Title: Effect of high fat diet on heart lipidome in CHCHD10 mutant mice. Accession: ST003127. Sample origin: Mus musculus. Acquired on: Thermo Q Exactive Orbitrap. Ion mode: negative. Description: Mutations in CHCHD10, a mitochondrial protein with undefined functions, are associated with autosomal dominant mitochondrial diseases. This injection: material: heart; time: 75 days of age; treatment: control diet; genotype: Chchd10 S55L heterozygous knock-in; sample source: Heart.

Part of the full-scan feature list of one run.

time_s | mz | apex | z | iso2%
876 | 774.5292 | 1.8e6 | 1 | 14
886 | 833.5189 | 8.0e6 | 1 | 14
890 | 800.5449 | 5.8e6 | 1 | 13
891 | 850.5604 | 2.2e7 | 1 | 16
891 | 918.5476 | 2.2e6 | 1 | 18
891 | 867.5502 | 1.2e6 | 1 | -
891 | 808.5136 | 1.1e6 | 1 | -
894 | 859.5338 | 8.8e6 | 1 | 15
900 | 876.5758 | 1.3e6 | 1 | 16
903 | 786.5079 | 1.5e7 | 1 | 14
903 | 824.5450 | 2.3e6 | 1 | -
904 | 854.4954 | 1.7e6 | 1 | 16
908 | 758.4979 | 1.5e6 | 1 | -
908 | 733.5505 | 9.6e5 | 1 | 12
913 | 736.4923 | 3.0e6 | 1 | 13
918 | 816.5322 | 1.1e6 | - | -
920 | 826.5606 | 5.3e7 | 1 | 47
920 | 894.5477 | 3.6e6 | 1 | 35
920 | 843.5501 | 1.9e6 | 1 | 15
924 | 859.5339 | 6.9e6 | 1 | 17
928 | 745.5026 | 1.3e7 | 1 | -
929 | 813.4906 | 8.7e5 | 1 | 22
932 | 885.5500 | 5.5e6 | 1 | 17
932 | 747.5136 | 2.0e6 | 1 | 10
932 | 763.5607 | 7.7e5 | 1 | 9
933 | 1195.7319 | 7.9e5 | 1 | 34
936 | 871.5343 | 3.8e6 | 1 | 17
936 | 771.5182 | 2.2e6 | 1 | -
939 | 1179.7370 | 1.7e6 | 1 | 24
942 | 712.4924 | 3.0e6 | 1 | 12
942 | 830.4964 | 7.5e5 | 1 | 22
943 | 753.5417 | 1.3e7 | 1 | 11
943 | 762.5079 | 7.7e6 | 1 | 12
943 | 752.5357 | 8.6e5 | - | -
947 | 773.5337 | 1.5e7 | 1 | 11
947 | 841.5216 | 8.1e5 | - | -
949 | 1221.7470 | 7.8e5 | 1 | 29
950 | 788.5209 | 7.6e5 | 1 | 12
953 | 736.4926 | 1.6e6 | 1 | -
954 | 1205.7523 | 1.3e6 | 1 | 29
957 | 918.5476 | 3.2e6 | 1 | 26
957 | 867.5502 | 1.8e6 | 1 | 31
957 | 847.5342 | 8.5e5 | 1 | 15
958 | 850.5604 | 7.2e7 | 1 | 22
960 | 840.5322 | 1.2e6 | 1 | 36
962 | 740.5463 | 2.4e7 | 1 | 11
963 | 739.5407 | 1.5e6 | - | -
965 | 876.5759 | 1.1e7 | 1 | 16
967 | 859.5340 | 4.8e6 | 1 | 17
969 | 909.5499 | 1.2e7 | 1 | 25
970 | 738.5081 | 1.4e7 | 1 | 11
970 | 806.4956 | 1.0e6 | 1 | 10
972 | 885.5499 | 6.2e6 | 1 | 18
974 | 770.5129 | 7.6e6 | 1 | 15
974 | 712.4924 | 1.1e6 | 1 | 13
978 | 750.5288 | 4.2e6 | 1 | 12
980 | 815.5536 | 3.0e6 | 1 | 12
980 | 687.5402 | 1.0e6 | 1 | -
982 | 747.5660 | 4.4e7 | 1 | 12
982 | 764.5557 | 2.0e6 | 1 | 11
982 | 737.5374 | 1.0e6 | 1 | -
982 | 1450.1326 | 7.2e5 | 1 | 40
985 | 1537.0951 | 1.5e6 | 1 | 55
986 | 856.5107 | 2.6e6 | 1 | 18
987 | 834.5291 | 9.0e7 | 1 | 18
990 | 873.5496 | 1.0e6 | - | -
992 | 782.6379 | 1.1e7 | 1 | 13
993 | 776.5448 | 1.6e7 | 1 | 12
993 | 894.5468 | 2.7e6 | 1 | 15
993 | 878.5920 | 1.5e6 | - | -
993 | 816.5317 | 1.4e6 | 1 | 40
993 | 843.5493 | 1.4e6 | 1 | -
994 | 826.5606 | 1.2e8 | 1 | 15
994 | 848.5429 | 8.0e5 | 1 | -
995 | 766.5383 | 1.4e6 | 1 | -
998 | 773.5817 | 1.9e6 | - | -
998 | 885.6663 | 7.8e5 | - | -
999 | 953.5364 | 2.9e6 | 1 | -
999 | 886.4823 | 9.0e5 | - | -
1001 | 885.5497 | 3.6e8 | 1 | 17
1001 | 852.5759 | 2.8e7 | 1 | 14
1001 | 221.3900 | 1.0e6 | - | -
1002 | 774.5861 | 9.5e5 | 1 | -
1002 | 955.5452 | 7.0e5 | - | -
1003 | 1570.0817 | 7.8e5 | 1 | -
1006 | 762.5078 | 1.1e8 | 1 | 13
1006 | 1526.0213 | 1.6e6 | 1 | 41
1007 | 911.5651 | 4.5e6 | 1 | 19
1007 | 830.4965 | 1.9e6 | 1 | -
1007 | 879.5954 | 8.3e5 | - | -
1008 | 1552.0379 | 1.6e6 | 1 | 47
1009 | 874.5600 | 1.0e6 | 1 | -
1010 | 856.5115 | 1.6e6 | 1 | 14
1012 | 788.5237 | 8.7e7 | 1 | 14
1012 | 746.5131 | 1.6e6 | - | -
1012 | 760.5144 | 9.9e5 | 1 | -
1012 | 1578.0504 | 9.3e5 | 1 | 51
1013 | 1520.0697 | 1.4e6 | 1 | 47
1014 | 834.5650 | 1.4e7 | 1 | 13
1014 | 1546.0841 | 3.5e6 | 1 | 60
1016 | 870.5477 | 3.4e6 | 1 | 18
1016 | 200.6423 | 9.4e5 | - | -
1016 | 1593.1279 | 9.0e5 | - | -
1017 | 802.5606 | 3.1e8 | 1 | 13
1017 | 1560.1211 | 9.3e6 | 1 | 49
1017 | 792.5321 | 2.8e6 | 1 | 41
1017 | 819.5509 | 2.0e6 | - | -
1017 | 720.4978 | 9.9e5 | - | -
1018 | 742.5386 | 3.2e6 | 1 | 16
1018 | 1568.0903 | 9.1e5 | 1 | 62
1020 | 861.5495 | 5.6e7 | 1 | 16
1020 | 1505.0782 | 2.0e6 | 1 | 41
1020 | 721.5030 | 1.4e6 | 1 | -
1021 | 810.5290 | 2.1e7 | 1 | 14
1021 | 1586.1361 | 4.9e6 | 1 | 53
1021 | 820.5517 | 1.1e6 | 1 | -
1022 | 747.5183 | 7.8e7 | 1 | 12
1022 | 768.5543 | 1.4e6 | 1 | 15
1023 | 860.5803 | 1.5e6 | - | -
1024 | 828.5761 | 1.5e8 | 1 | 15
1024 | 1531.0939 | 1.4e6 | 1 | 46
1024 | 865.5809 | 8.0e5 | - | -
1025 | 836.5431 | 6.2e6 | 1 | 16
1025 | 818.5475 | 1.4e6 | - | -
1028 | 896.5636 | 2.4e6 | 1 | 19
1028 | 814.5386 | 1.6e6 | 1 | 15
1029 | 845.5664 | 1.3e6 | 1 | 16
1029 | 873.5488 | 1.3e6 | 1 | 21
1029 | 824.5443 | 8.0e5 | 1 | -
1032 | 797.5344 | 1.5e6 | 1 | 13
1033 | 749.5808 | 4.1e6 | 1 | 10
1033 | 688.4924 | 3.2e6 | 1 | 10
1034 | 1496.0692 | 7.3e5 | 1 | 51
1034 | 722.5134 | 7.1e5 | 1 | 7
1036 | 806.4956 | 2.5e6 | 1 | 22
1036 | 1522.0840 | 1.0e6 | 1 | 45
1037 | 738.5083 | 1.0e8 | 1 | 12
1037 | 836.5806 | 9.2e6 | 1 | 13
1037 | 878.5919 | 4.3e6 | 1 | 16
1037 | 1478.0225 | 1.7e6 | 1 | 50
1038 | 786.5290 | 2.3e7 | 1 | -
1039 | 862.5969 | 1.7e6 | 1 | 14
1039 | 1504.0373 | 1.4e6 | 1 | 52
1040 | 852.5759 | 2.6e7 | 1 | -
1041 | 1530.0505 | 1.0e6 | 1 | 47
1041 | 776.5202 | 7.8e5 | 1 | 16
1042 | 764.5235 | 9.2e7 | 1 | 13
1042 | 832.5113 | 1.8e6 | 1 | -
1042 | 1548.0982 | 1.2e6 | 1 | 55
1044 | 911.5653 | 1.0e7 | 1 | 18
1045 | 797.6044 | 1.3e7 | 1 | 15
1045 | 848.5449 | 1.6e6 | 1 | -
1045 | 761.5820 | 1.2e6 | 1 | 7
1046 | 887.5654 | 1.4e8 | 1 | 16
1046 | 790.5353 | 4.1e6 | 1 | 16
1046 | 796.5987 | 9.1e5 | - | -
1047 | 955.5532 | 1.9e6 | 1 | 18
1049 | 810.5653 | 1.4e7 | 1 | 13
1051 | 854.5901 | 1.2e7 | 1 | 15
1051 | 1223.7627 | 4.5e6 | 1 | 31
1051 | 790.5656 | 1.2e6 | 1 | -
1053 | 840.5760 | 5.4e6 | 1 | 14
1054 | 1207.7682 | 9.6e6 | 1 | 25
1054 | 817.5806 | 1.0e6 | 1 | -
1055 | 714.5082 | 1.2e8 | 1 | 11
1055 | 899.5654 | 5.9e6 | 1 | 16
1055 | 782.4953 | 2.5e6 | 1 | 14
1055 | 1430.0224 | 2.1e6 | 1 | 42
1055 | 801.5661 | 7.8e5 | - | -
1059 | 1462.0276 | 4.2e6 | 1 | 47
1060 | 746.5132 | 2.2e8 | 1 | 13
1060 | 1494.0323 | 4.9e6 | 1 | 50
1060 | 580.4946 | 4.0e6 | 1 | 10
1060 | 814.5009 | 2.9e6 | 1 | 16
1060 | 597.4848 | 2.0e6 | - | -
1060 | 1456.0376 | 1.4e6 | 1 | 39
1060 | 809.5117 | 1.3e6 | - | -
1061 | 836.5447 | 2.4e7 | 1 | 16
1061 | 776.5227 | 7.8e6 | 1 | 12
1061 | 1488.0428 | 4.8e6 | 1 | 40
1062 | 740.5242 | 8.8e7 | 1 | 13
1062 | 1482.0520 | 1.0e6 | 1 | 45
1064 | 1520.0477 | 2.9e6 | 1 | 45
1064 | 808.5112 | 1.4e6 | - | -
1064 | 1233.7830 | 1.1e6 | 1 | 28
1065 | 812.5449 | 1.2e7 | 1 | 15
1065 | 918.5868 | 4.3e6 | 1 | 18
1065 | 1514.0564 | 1.7e6 | 1 | 47
1065 | 1546.0603 | 1.1e6 | 1 | 55
1067 | 772.5286 | 1.0e8 | 1 | 14
1067 | 812.5818 | 5.9e6 | 1 | 14
1067 | 840.5165 | 2.1e6 | 1 | 15
1069 | 786.5653 | 4.9e6 | 1 | -
1070 | 838.5969 | 5.6e6 | 1 | 16
1070 | 875.5653 | 9.2e5 | 1 | -
1071 | 816.5767 | 1.7e7 | 1 | 13
1071 | 761.5339 | 1.8e6 | 1 | 14
1073 | 913.5812 | 1.8e7 | 1 | 17
1073 | 842.5916 | 1.7e6 | 1 | 14
1075 | 854.5920 | 1.4e7 | 1 | 16
1075 | 904.6076 | 1.8e6 | 1 | -
1075 | 868.5640 | 1.7e6 | 1 | 42
1075 | 819.5813 | 9.1e5 | 1 | -
1075 | 799.5489 | 8.5e5 | 1 | -
1075 | 896.5880 | 8.0e5 | 1 | -
1076 | 878.5922 | 1.5e8 | 1 | 18
1076 | 946.5793 | 2.7e6 | 1 | 21
1076 | 1582.1190 | 8.3e5 | 1 | 58
1077 | 887.5652 | 8.0e7 | 1 | 16
1077 | 764.5237 | 4.8e7 | 1 | -
1077 | 1598.1157 | 9.2e5 | 1 | -
1078 | 922.5811 | 1.9e6 | 1 | -
1078 | 955.5529 | 8.0e5 | 1 | -
1079 | 673.4809 | 7.5e5 | 1 | 23
1080 | 775.5479 | 4.8e6 | 1 | 9
1082 | 709.5521 | 2.2e7 | 1 | 10
1082 | 832.5126 | 7.3e5 | 1 | -
1082 | 862.5980 | 7.2e5 | 1 | -
1083 | 790.5392 | 3.3e7 | 1 | 15
1083 | 708.5460 | 1.4e6 | - | -
1084 | 858.5274 | 7.9e5 | 1 | -
1086 | 766.5363 | 1.1e7 | 1 | 12
1086 | 836.5814 | 5.6e6 | 1 | -
1086 | 788.5813 | 2.9e6 | 1 | 7
1087 | 814.5960 | 8.8e5 | 1 | -
1088 | 752.5235 | 8.9e6 | 1 | 11
1088 | 790.5017 | 2.1e6 | 1 | 11
1088 | 1446.0332 | 1.1e6 | 1 | 42
1090 | 722.5135 | 8.7e7 | 1 | 12
1090 | 894.5865 | 3.5e6 | 1 | -
1090 | 1456.0747 | 1.8e6 | 1 | 43
1090 | 1472.0488 | 9.7e5 | 1 | 57
1091 | 838.5599 | 1.4e7 | 1 | 15
1091 | 846.5474 | 1.6e6 | 1 | 16
1091 | 718.5392 | 8.3e5 | - | -
1091 | 672.4978 | 7.0e5 | 1 | -
1092 | 778.5608 | 8.8e7 | 1 | 12
1092 | 816.5188 | 8.9e5 | 1 | 18
1093 | 748.5288 | 6.3e7 | 1 | 13
1093 | 1482.0903 | 2.7e6 | 1 | 50
1093 | 760.5286 | 1.5e6 | - | -
1093 | 812.5813 | 1.3e6 | - | -
1093 | 1512.1193 | 9.5e5 | 1 | 53
1094 | 1538.1359 | 3.3e6 | 1 | 50
1094 | 1508.1059 | 2.5e6 | 1 | 50
1094 | 842.5926 | 1.8e6 | 1 | 21
1094 | 862.5603 | 1.6e6 | - | -
1094 | 901.5814 | 1.3e6 | - | -
1095 | 863.5652 | 2.8e7 | 1 | 15
1095 | 872.5622 | 3.2e6 | 1 | 13
1095 | 794.5458 | 2.4e6 | 1 | 43
1095 | 643.5263 | 1.5e6 | 1 | -
1095 | 1279.0678 | 1.1e6 | 1 | 23
1096 | 565.5096 | 2.9e6 | 1 | 33
1096 | 744.5547 | 2.9e6 | 1 | 16
1096 | 821.5663 | 2.1e6 | 1 | -
1096 | 1535.1803 | 1.0e6 | 1 | 46
1096 | 201.1466 | 7.9e5 | - | -
1096 | 1221.7837 | 6.9e5 | 1 | -
1098 | 804.5764 | 3.0e8 | 1 | 13
1098 | 775.5976 | 1.7e7 | 1 | 13
1098 | 1564.1526 | 7.1e6 | 1 | 52
1098 | 574.5323 | 3.5e6 | - | -
1099 | 575.5384 | 5.4e7 | 1 | 8
1099 | 529.5325 | 1.7e6 | 1 | -
1100 | 1590.1662 | 1.7e6 | 1 | 45
1100 | 864.6114 | 9.8e5 | 1 | -
1100 | 553.4950 | 7.3e5 | 1 | -
1101 | 844.5633 | 2.3e6 | 1 | 49
1102 | 854.5919 | 3.0e8 | 1 | 16
1102 | 922.5796 | 2.7e6 | 1 | 19
1102 | 913.5817 | 2.0e6 | 1 | 22
1102 | 794.5753 | 1.8e6 | - | -
1102 | 213.6506 | 7.2e5 | - | -
1104 | 838.5978 | 2.3e6 | 1 | -
1106 | 880.6072 | 1.9e7 | 1 | 17
1106 | 1321.0800 | 1.9e6 | 1 | 34
1106 | 795.5767 | 9.8e5 | - | -
1107 | 816.5547 | 6.5e6 | 1 | 16
1107 | 728.5241 | 5.7e6 | 1 | 14
1107 | 592.5288 | 5.6e6 | 1 | 7
1107 | 870.5862 | 4.5e6 | 1 | 17
1107 | 1550.1155 | 3.2e6 | 1 | 44
1108 | 698.5133 | 1.5e7 | 1 | 10
1108 | 750.5445 | 1.0e7 | 1 | -
1108 | 766.5398 | 9.7e6 | 1 | 13
1108 | 801.6127 | 7.4e6 | 1 | 13
1108 | 889.5815 | 5.1e6 | 1 | 18
1108 | 760.5294 | 3.5e6 | - | -
1108 | 902.5913 | 1.5e6 | 1 | 26
1108 | 762.5325 | 1.2e6 | 1 | -
1109 | 790.4632 | 3.1e6 | 1 | -
1109 | 790.6005 | 2.4e6 | - | -
1109 | 790.4418 | 1.1e6 | - | -
1109 | 853.5355 | 8.6e5 | - | -
1109 | 1542.0883 | 8.1e5 | 1 | 60
1110 | 1582.0846 | 1.4e7 | 1 | 55
1111 | 790.5398 | 4.8e8 | 1 | 14
1111 | 858.5264 | 4.6e6 | 1 | 19
1111 | 761.5329 | 2.2e6 | - | -
1111 | 1490.0595 | 1.1e6 | 1 | 45
1111 | 1547.1539 | 6.9e5 | - | -
1113 | 788.5456 | 1.5e7 | 1 | -
1113 | 724.5294 | 7.1e6 | 1 | 15
1113 | 776.5565 | 3.5e6 | 1 | -
1115 | 1576.1320 | 1.2e7 | 1 | 53
1116 | 772.5736 | 9.3e5 | - | -
1117 | 770.5702 | 6.2e6 | - | -
1117 | 821.5671 | 2.7e6 | - | -
1117 | 858.6143 | 2.2e6 | 1 | -
1117 | 830.4866 | 1.5e6 | 1 | -
1117 | 830.4639 | 7.6e5 | - | -
1119 | 830.5925 | 6.6e8 | 1 | 15
1119 | 207.9012 | 8.1e5 | - | -
1121 | 898.5798 | 5.4e6 | 1 | 18
1121 | 820.5639 | 5.2e6 | - | -
1121 | 847.5812 | 3.1e6 | 1 | 15
1121 | 771.5742 | 2.9e6 | - | -
1121 | 822.5649 | 2.2e6 | 1 | 17
1121 | 207.6506 | 1.6e6 | - | -
1121 | 874.5815 | 1.1e6 | 1 | -
1121 | 736.5325 | 7.3e5 | 1 | -
1122 | 892.6090 | 1.9e6 | 1 | -
1124 | 1534.1212 | 3.3e6 | 1 | 50
1124 | 700.5287 | 1.0e6 | 1 | -
1125 | 748.5290 | 6.2e7 | 1 | -
1125 | 778.5366 | 2.3e6 | 1 | -
1125 | 800.5597 | 9.6e5 | 1 | -
1125 | 1277.8123 | 7.8e5 | 1 | 37
1125 | 920.6006 | 7.0e5 | 1 | -
1126 | 690.5083 | 1.9e6 | 1 | 10
1126 | 726.5449 | 1.3e6 | 1 | -
1126 | 816.5172 | 8.0e5 | 1 | -
1127 | 774.5445 | 1.3e7 | 1 | -
1127 | 1261.8151 | 1.7e6 | 1 | 34
1127 | 1502.1169 | 1.4e6 | 1 | 47
1129 | 754.5412 | 8.5e5 | 1 | -
1129 | 868.6064 | 8.2e5 | 1 | -
1129 | 814.5593 | 7.8e5 | 1 | -
1130 | 716.5240 | 4.8e7 | 1 | 11
1130 | 906.6234 | 4.6e6 | 1 | 17
1130 | 1251.7946 | 2.2e6 | 1 | 30
1130 | 1516.0747 | 8.1e5 | 1 | -
1130 | 784.5124 | 7.0e5 | 1 | -
1131 | 1552.1321 | 3.6e6 | 1 | 51
1131 | 1558.0821 | 8.1e5 | - | -
1132 | 1484.0696 | 3.0e6 | 1 | 54
1132 | 840.6122 | 1.9e6 | 1 | 13
1132 | 829.5350 | 8.8e5 | 1 | -
1133 | 766.5967 | 2.0e6 | 1 | -
1135 | 766.5397 | 4.4e8 | 1 | 13
1135 | 1534.0850 | 1.5e7 | 1 | 53
1135 | 834.5276 | 5.0e6 | 1 | -
1135 | 1235.7995 | 3.5e6 | 1 | 31
1135 | 1560.0974 | 2.0e6 | 1 | 49
1135 | 1511.0878 | 1.8e6 | 1 | -
1135 | 736.5303 | 1.3e6 | 1 | -
1137 | 880.6075 | 3.5e7 | 1 | 20
1137 | 792.5544 | 2.9e7 | 1 | 13
1137 | 777.6101 | 7.8e5 | 1 | 17
1138 | 1578.1471 | 5.3e6 | 1 | 49
1138 | 915.5975 | 2.7e6 | 1 | 18
1138 | 796.5843 | 9.4e5 | 1 | -
1139 | 762.5695 | 1.9e6 | 1 | 15
1139 | 846.5779 | 1.1e6 | - | -
1140 | 856.6076 | 1.1e8 | 1 | 15
1141 | 924.5961 | 2.3e6 | 1 | 19
1141 | 873.5991 | 1.0e6 | 1 | -
1142 | 818.5927 | 1.1e7 | 1 | 14
1142 | 788.5809 | 5.8e6 | 1 | -
1143 | 868.6072 | 6.0e6 | 1 | 13
1143 | 789.6137 | 3.0e6 | 1 | 15
1143 | 838.5974 | 1.0e6 | 1 | -
1146 | 1510.0841 | 1.8e6 | 1 | 70
1146 | 1555.1513 | 1.7e6 | 1 | 20
1147 | 770.5612 | 1.1e6 | - | -
1149 | 742.5401 | 4.0e8 | 1 | 12
1149 | 1486.0855 | 1.6e7 | 1 | 45
1149 | 810.5273 | 5.3e6 | 1 | 13
1149 | 1280.0513 | 1.6e6 | 1 | 46
1149 | 572.4819 | 1.3e6 | 1 | 31
1149 | 800.5592 | 1.3e6 | 1 | -
1149 | 1528.1302 | 1.0e6 | 1 | 61
1149 | 1508.0654 | 7.0e5 | 1 | -
1150 | 582.5104 | 2.3e7 | 1 | 8
1150 | 1518.0899 | 6.5e6 | 1 | 48
1150 | 599.5008 | 5.7e6 | 1 | 8
1150 | 1160.7245 | 8.2e5 | - | -
1150 | 536.5037 | 7.2e5 | 1 | -
1151 | 804.5524 | 7.8e6 | 1 | 13
1151 | 1494.0900 | 2.2e6 | 1 | 59
1153 | 774.5444 | 9.2e7 | 1 | 16
1153 | 764.5819 | 4.4e6 | 1 | 10
1153 | 650.4990 | 9.0e5 | - | -
1153 | 1526.0960 | 7.8e5 | 1 | -
1154 | 750.5440 | 3.5e7 | 1 | -
1154 | 815.6300 | 1.5e6 | 1 | -
1154 | 1550.0957 | 1.0e6 | 1 | 63
1155 | 790.5972 | 5.8e6 | 1 | 14
1155 | 842.5316 | 1.5e6 | 1 | 21
